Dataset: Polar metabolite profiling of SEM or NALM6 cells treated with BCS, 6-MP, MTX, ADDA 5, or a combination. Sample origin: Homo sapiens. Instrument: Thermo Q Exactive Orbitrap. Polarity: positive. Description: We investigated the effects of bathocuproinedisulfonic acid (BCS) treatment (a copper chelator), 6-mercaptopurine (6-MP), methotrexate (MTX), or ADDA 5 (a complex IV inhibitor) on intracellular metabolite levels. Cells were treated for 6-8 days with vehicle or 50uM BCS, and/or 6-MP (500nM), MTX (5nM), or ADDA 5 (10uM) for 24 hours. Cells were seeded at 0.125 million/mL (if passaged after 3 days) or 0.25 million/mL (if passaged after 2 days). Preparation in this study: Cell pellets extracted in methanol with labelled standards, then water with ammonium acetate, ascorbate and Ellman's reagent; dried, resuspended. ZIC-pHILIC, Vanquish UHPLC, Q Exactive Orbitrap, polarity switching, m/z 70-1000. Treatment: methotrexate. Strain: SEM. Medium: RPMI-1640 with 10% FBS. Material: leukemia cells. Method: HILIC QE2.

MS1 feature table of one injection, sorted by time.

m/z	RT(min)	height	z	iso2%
125.071	10.90	8.1e5	-	-
289.067	10.90	4.5e5	-	-
279.082	10.90	2.6e5	-	-
311.051	10.93	3.1e5	-	-
346.076	10.93	2.4e5	-	-
250.056	10.93	1.6e5	-	-
489.085	10.95	1.1e6	1	11
484.130	10.95	6.6e5	-	-
447.136	10.95	6.1e5	-	-
467.101	10.95	2.2e5	-	-
362.069	10.98	6.9e5	-	-
376.135	10.98	6.2e5	1	-
319.096	10.98	1.7e5	-	-
280.114	10.98	1.6e5	-	-
322.077	11.00	1.8e6	1	-
529.142	11.00	2.4e5	-	-
318.093	11.05	1.5e6	-	-
377.082	11.05	1.0e6	1	-
338.072	11.05	6.0e5	-	-
318.082	11.05	4.6e5	-	-
301.066	11.05	4.4e5	-	-
90.055	11.05	1.8e5	-	-
273.037	11.05	1.5e5	-	-
389.080	11.08	9.8e5	1	-
412.098	11.08	5.3e5	-	-
363.056	11.08	5.0e5	-	-
288.082	11.08	3.5e5	-	-
243.061	11.08	2.8e5	-	-
406.098	11.08	2.5e5	-	-
476.116	11.08	2.4e5	-	-
438.136	11.08	1.7e5	-	-
589.044	11.08	1.7e5	-	-
448.120	11.10	1.7e6	1	-
229.046	11.10	1.2e6	-	-
274.056	11.10	6.4e5	-	-
236.077	11.10	5.7e5	-	-
376.098	11.10	5.4e5	-	-
275.040	11.10	2.4e5	-	-
450.137	11.10	2.3e5	-	-
363.103	11.10	1.8e5	-	-
366.114	11.10	1.6e5	-	-
178.123	11.10	1.5e5	-	-
334.077	11.12	1.3e6	1	-
282.082	11.12	5.3e5	-	-
258.061	11.12	4.6e5	-	-
310.077	11.12	3.8e5	-	-
424.109	11.12	2.7e5	-	-
222.061	11.12	2.3e5	-	-
310.124	11.12	2.0e5	-	-
97.028	11.12	1.7e5	-	-
411.125	11.12	1.7e5	-	-
168.075	11.12	1.5e5	-	-
336.103	11.15	1.3e6	1	-
308.098	11.15	8.7e5	1	-
366.103	11.15	5.3e5	-	-
328.077	11.15	3.9e5	-	-
338.091	11.15	2.7e5	-	-
277.045	11.15	2.0e5	-	-
551.953	11.15	1.8e5	-	-
521.126	11.15	1.5e5	-	-
584.089	11.17	1.3e6	1	-
461.104	11.17	7.3e5	1	-
253.046	11.17	4.0e5	-	-
589.010	11.17	3.9e5	-	-
286.056	11.17	3.4e5	-	-
295.056	11.17	3.0e5	-	-
896.064	11.17	3.0e5	-	-
497.126	11.17	2.4e5	-	-
305.061	11.17	2.3e5	-	-
579.131	11.17	2.1e5	-	-
97.029	11.17	2.0e5	-	-
547.000	11.17	2.0e5	-	-
746.098	11.17	1.9e5	-	-
370.098	11.17	1.9e5	-	-
428.093	11.17	1.6e5	-	-
81.999	11.17	1.6e5	-	-
345.092	11.17	1.5e5	-	-
479.115	11.20	6.0e5	1	-
180.051	11.20	3.4e5	-	-
627.949	11.20	2.8e5	-	-
292.066	11.20	2.7e5	-	-
348.092	11.20	2.4e5	-	-
262.056	11.20	2.1e5	-	-
252.071	11.20	1.8e5	-	-
567.062	11.20	1.7e5	-	-
419.093	11.20	1.5e5	-	-
333.093	11.22	1.3e6	1	-
314.108	11.22	8.1e5	-	-
422.036	11.22	5.0e5	-	-
330.045	11.22	3.7e5	-	-
494.126	11.22	3.7e5	-	-
480.098	11.22	2.6e5	-	-
376.087	11.22	2.0e5	-	-
436.121	11.22	1.5e5	-	-
291.130	11.25	5.4e5	-	-
154.098	11.25	4.8e5	-	-
759.975	11.25	2.0e5	-	-
309.093	11.25	1.6e5	-	-
298.056	11.27	2.2e5	-	-
442.063	11.27	2.1e5	-	-
268.066	11.27	1.9e5	-	-
443.093	11.27	1.5e5	-	-
403.146	11.30	1.1e6	1	-
207.061	11.30	4.7e5	-	-
578.147	11.30	1.8e5	-	-
137.065	11.30	1.5e5	-	-
348.071	11.32	1.0e6	-	-
407.129	11.32	9.3e5	1	-
304.077	11.32	1.6e5	-	-
335.072	11.34	1.7e6	1	-
387.064	11.34	6.8e5	-	-
277.067	11.34	6.0e5	-	-
418.109	11.34	1.9e5	-	-
454.132	11.34	1.5e5	-	-
164.056	11.37	5.6e5	-	-
303.047	11.37	1.6e5	-	-
116.034	11.37	1.5e5	-	-
359.070	11.39	9.4e5	1	-
199.033	11.39	8.3e5	-	-
251.087	11.39	5.8e5	-	-
159.040	11.39	4.2e5	-	-
172.108	11.39	2.9e5	-	-
88.039	11.39	2.4e5	-	-
300.071	11.39	1.5e5	-	-
155.082	11.42	1.4e6	1	-
363.067	11.42	5.3e5	-	-
316.066	11.42	2.4e5	-	-
211.035	11.44	6.0e5	-	-
334.088	11.44	5.6e5	-	-
394.109	11.44	5.1e5	-	-
319.113	11.44	1.8e5	-	-
382.109	11.47	5.4e5	-	-
181.025	11.47	5.0e5	-	-
375.114	11.47	4.0e5	-	-
356.082	11.47	1.7e5	-	-
391.044	11.49	5.1e5	-	-
269.038	11.49	5.0e5	-	-
202.035	11.49	3.1e5	-	-
308.061	11.49	2.3e5	-	-
280.114	11.49	2.3e5	-	-
362.119	11.49	2.0e5	-	-
365.070	11.52	3.9e5	-	-
307.066	11.52	2.6e5	-	-
409.108	11.52	2.5e5	-	-
513.120	11.52	2.5e5	-	-
277.103	11.54	1.7e6	1	-
360.113	11.54	2.8e5	-	-
462.088	11.54	2.6e5	-	-
355.098	11.57	2.9e5	-	-
287.087	11.57	2.7e5	-	-
477.099	11.57	2.6e5	-	-
343.054	11.57	1.8e5	-	-
327.080	11.59	1.6e6	1	-
242.642	11.59	1.1e6	2	-
230.027	11.59	6.8e5	-	-
495.110	11.59	4.8e5	1	-
470.115	11.59	4.0e5	-	-
350.156	11.59	2.3e5	-	-
167.045	11.59	2.0e5	-	-
432.077	11.59	1.7e5	-	-
361.088	11.62	5.3e5	-	-
576.131	11.62	3.4e5	1	-
206.114	11.64	1.5e6	1	-
183.040	11.64	6.3e5	-	-
231.061	11.64	5.7e5	-	-
404.025	11.64	2.9e5	-	-
484.277	11.64	1.5e5	-	-
189.051	11.67	6.6e5	-	-
251.027	11.67	5.8e5	-	-
181.009	11.67	2.8e5	-	-
246.001	11.67	1.9e5	-	-
451.119	11.69	1.7e6	1	-
253.103	11.69	3.8e5	-	-
129.018	11.69	2.8e5	-	-
266.135	11.69	1.8e5	-	-
645.131	11.69	1.8e5	-	-
144.029	11.69	1.6e5	-	-
407.093	11.69	1.6e5	-	-
156.029	11.71	3.5e5	-	-
377.082	11.79	1.3e6	1	-
475.083	11.79	4.2e5	-	-
469.130	11.79	2.7e5	-	-
275.051	11.79	2.6e5	-	-
457.072	11.79	2.4e5	-	-
474.085	11.79	1.5e5	-	-
383.093	11.81	1.0e6	1	-
537.039	11.81	3.1e5	-	-
405.076	11.81	2.7e5	-	-
512.137	11.81	2.5e5	-	-
437.105	11.81	2.5e5	-	-
434.092	11.81	2.0e5	-	-
410.140	11.81	1.7e5	-	-
206.077	11.81	1.7e5	-	-
386.081	11.84	8.9e5	1	-
267.119	11.84	3.0e5	-	-
740.010	11.84	2.4e5	1	-
274.067	11.84	2.1e5	-	-
395.093	11.84	2.1e5	-	-
165.030	11.84	1.6e5	-	-
302.098	11.86	8.8e5	1	-
320.109	11.86	8.7e5	-	-
598.001	11.86	3.7e5	1	-
172.024	11.86	2.9e5	-	-
209.056	11.86	2.1e5	-	-
226.075	11.86	1.8e5	-	-
268.066	11.86	1.8e5	-	-
240.050	11.89	8.6e5	1	-
319.077	11.89	7.5e5	1	-
369.054	11.89	3.3e5	-	-
269.038	11.89	2.5e5	-	-
233.027	11.89	1.7e5	-	-
617.822	11.89	1.7e5	-	-
147.029	11.91	7.9e5	-	-
443.052	11.91	4.4e5	1	-
323.046	11.91	2.8e5	-	-
202.119	11.91	1.9e5	-	-
706.082	11.91	1.8e5	-	-
244.045	11.94	7.2e5	1	-
220.093	11.94	4.9e5	-	-
165.051	11.94	3.5e5	-	-
613.158	11.94	2.5e5	-	-
162.040	11.94	2.4e5	-	-
705.939	11.94	2.0e5	-	-
226.035	11.94	2.0e5	-	-
124.024	11.94	1.5e5	-	-
194.030	11.94	1.5e5	-	-
195.025	11.96	1.5e6	1	12
164.067	11.96	1.2e6	1	15
82.014	11.96	4.6e5	-	-
211.035	11.96	2.4e5	-	-
465.034	11.96	1.7e5	-	-
209.049	11.96	1.5e5	-	-
506.078	11.99	4.3e5	-	-
289.067	11.99	3.8e5	-	-
236.052	11.99	2.6e5	-	-
619.166	12.01	5.0e5	1	-
348.056	12.01	5.0e5	1	-
706.225	12.01	1.6e5	-	-
126.055	12.04	8.6e5	-	-
176.103	12.04	8.1e5	-	-
618.199	12.04	2.2e5	-	-
203.151	12.04	1.6e5	-	-
194.085	12.04	1.6e5	-	-
485.125	12.06	2.3e5	-	-
388.048	12.09	4.7e5	-	-
265.067	12.09	4.1e5	-	-
380.093	12.09	1.7e5	-	-
467.115	12.11	4.9e5	-	-
352.087	12.11	4.3e5	-	-
262.050	12.14	8.0e5	-	-
144.066	12.14	7.0e5	-	-
603.142	12.16	2.9e5	1	-
245.077	12.16	2.3e5	-	-
181.090	12.19	6.6e5	-	-
190.119	12.19	6.5e5	-	-
249.072	12.19	2.5e5	-	-
617.948	12.19	2.4e5	-	-
308.109	12.19	1.8e5	-	-
618.073	12.21	2.2e5	-	-
333.056	12.21	2.2e5	-	-
364.051	12.21	1.8e5	-	-
613.125	12.26	1.2e6	1	8
506.944	12.29	1.4e6	1	17
502.003	12.29	1.2e6	1	-
547.973	12.29	9.7e5	1	16
444.032	12.29	4.8e5	1	-
523.972	12.29	3.2e5	-	-
320.109	12.31	8.2e5	1	-
386.081	12.34	5.2e5	1	-
199.108	12.36	2.1e5	-	-
320.061	12.39	7.3e5	1	-
384.077	12.39	6.5e5	-	-
401.103	12.41	2.2e5	-	-
227.030	12.41	2.2e5	-	-
263.124	12.41	2.1e5	-	-
264.083	12.41	2.1e5	-	-
337.135	12.44	6.8e5	1	-
245.040	12.44	4.6e5	-	-
305.061	12.44	1.7e5	-	-
297.057	12.44	1.6e5	-	-
176.995	12.44	1.5e5	-	-
215.016	12.46	2.3e5	-	-
337.076	12.49	2.5e5	-	-
396.077	12.49	1.6e5	-	-
314.050	12.51	1.6e5	-	-
345.056	12.54	1.8e5	-	-
606.085	12.54	1.6e5	-	-
362.083	12.56	1.5e6	1	-
385.049	12.56	1.6e5	-	-
461.104	12.61	1.4e6	1	-
501.097	12.61	3.6e5	1	-
621.193	12.61	1.8e5	-	-
483.992	12.64	1.7e6	1	-
505.960	12.64	7.2e5	1	14
710.221	12.64	3.1e5	-	-
361.040	12.66	6.8e5	1	-
536.137	12.66	2.5e5	-	-
378.066	12.66	2.2e5	-	-
493.095	12.69	1.9e5	-	-
338.119	12.69	1.7e5	-	-
383.022	12.71	3.0e5	-	-
344.061	12.71	2.0e5	-	-
621.318	12.71	1.7e5	-	-
335.072	12.71	1.6e5	-	-
266.051	12.71	1.5e5	-	-
319.066	12.74	3.9e5	-	-
709.791	12.74	2.7e5	-	-
306.093	12.76	9.7e5	1	-
263.087	12.76	5.6e5	1	-
248.040	12.76	2.7e5	-	-
827.923	12.76	1.9e5	3	-
328.075	12.79	6.1e5	1	-
392.082	12.79	2.5e5	-	-
710.364	12.79	2.3e5	-	-
280.114	12.79	1.7e5	-	-
403.061	12.81	4.0e5	1	-
710.077	12.81	3.4e5	-	-
425.044	12.81	1.7e5	-	-
398.093	12.81	1.7e5	-	-
709.934	12.84	4.4e5	-	-
243.965	12.84	3.7e5	-	-
601.127	12.84	1.5e5	-	-
359.058	12.86	3.2e5	-	-
407.043	12.89	5.9e5	1	-
402.088	12.89	5.7e5	1	-
480.098	12.89	3.8e5	1	-
424.102	12.91	3.3e5	1	-
485.054	12.91	2.2e5	1	-
333.093	12.94	1.0e6	1	-
463.071	12.94	2.4e5	1	-
321.045	12.94	1.8e5	-	-
510.121	12.99	2.9e5	1	-
334.077	13.01	5.9e5	1	-
536.007	13.01	1.7e5	-	-
406.059	13.04	4.0e5	1	-
133.097	13.09	6.0e5	-	-
116.071	13.09	4.2e5	-	-
621.443	13.19	1.6e5	-	-
230.114	13.22	6.8e5	1	-
339.056	13.22	1.7e5	-	-
523.998	13.27	1.4e6	1	4
545.966	13.27	5.2e5	1	-
345.045	13.29	1.3e6	1	3
401.011	13.29	4.3e5	1	-
586.994	13.29	2.3e5	1	-
563.977	13.29	1.7e5	1	-
405.009	13.29	1.7e5	-	-
278.134	13.29	1.6e5	-	-
408.113	13.32	1.4e6	1	3
380.082	13.32	7.1e5	1	-
482.114	13.32	3.1e5	1	-
317.050	13.32	2.8e5	-	-
327.034	13.32	2.8e5	1	-
171.029	13.32	2.6e5	-	-
386.071	13.32	2.5e5	1	-
358.077	13.32	1.8e5	-	-
153.018	13.34	1.6e5	-	-
347.072	13.42	1.8e6	1	3
286.056	13.42	1.6e5	-	-
369.054	13.44	4.0e5	1	-
188.176	13.47	5.4e5	-	-
161.129	13.47	2.4e5	-	-
144.102	13.47	1.8e5	-	-
520.105	13.49	1.1e6	1	6
366.066	13.52	8.8e5	1	-
331.029	13.52	2.4e5	-	-
371.022	13.54	5.7e5	1	-
621.152	13.83	3.1e5	1	-
474.085	13.88	2.1e5	-	-
347.072	13.98	7.9e5	1	-
367.134	14.00	1.7e6	1	3
203.103	14.00	1.3e6	1	-
212.056	14.00	6.8e5	1	-
246.181	14.00	5.2e5	1	-
441.135	14.00	4.0e5	1	-
240.050	14.00	1.9e5	-	-
464.007	14.00	1.7e5	-	-
176.034	14.00	1.6e5	-	-
360.032	14.03	1.5e6	1	5
276.071	14.03	1.0e6	1	-
194.045	14.03	9.8e5	1	-
286.055	14.03	7.1e5	1	-
366.040	14.03	6.6e5	1	-
258.061	14.03	5.4e5	1	-
687.110	14.03	1.8e5	-	-
388.022	14.03	1.6e5	-	-
74.097	14.05	7.5e5	-	-
147.077	14.16	3.4e5	-	-
248.124	14.16	2.3e5	-	-
130.086	14.21	9.6e5	1	-
147.113	14.21	8.7e5	1	-
175.119	14.36	6.1e5	-	-
371.022	14.57	1.7e5	-	-
366.066	14.59	2.2e5	1	-
70.065	14.59	1.8e5	-	-
158.093	14.69	1.0e6	-	-
130.098	14.72	7.3e5	1	4
175.125	14.72	2.7e5	-	-
175.129	14.72	1.7e5	-	-
149.023	14.74	1.3e6	-	-
